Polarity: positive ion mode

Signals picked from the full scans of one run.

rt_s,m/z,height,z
121,198.941,1.3e4,-
121,188.919,1.0e4,-
121,318.878,9.3e3,-
121,231.908,7.2e3,-
121,151.035,6.8e3,-
121,280.096,6.4e3,-
121,77.037,5.4e3,-
121,185.022,6.9e3,-
121,239.966,5.0e3,-
122,348.103,5.5e4,1
123,472.241,1.5e4,-
124,311.123,6.1e3,1
124,298.039,5.2e3,-
124,126.989,4.8e3,-
124,295.127,6.5e3,-
124,235.131,6.2e3,-
125,360.202,1.0e4,3
126,275.019,4.9e3,-
126,172.308,4.5e4,-
127,220.117,2.8e4,-
127,195.122,1.2e4,-
127,258.064,1.0e4,-
127,233.077,9.4e3,-
127,230.141,5.4e4,1
127,242.097,6.6e3,-
127,262.130,8.0e3,-
127,424.216,5.4e3,-
128,279.157,5.6e4,1
128,236.073,4.9e3,-
128,252.074,3.4e4,-
128,258.097,7.7e3,-
128,298.039,5.1e3,-
129,247.128,1.3e4,-
129,450.262,5.8e3,1
130,236.070,5.4e3,-
130,232.154,1.4e4,-
130,70.012,4.8e3,-
131,128.019,1.3e4,-
131,255.943,1.1e4,-
131,236.073,5.5e3,-
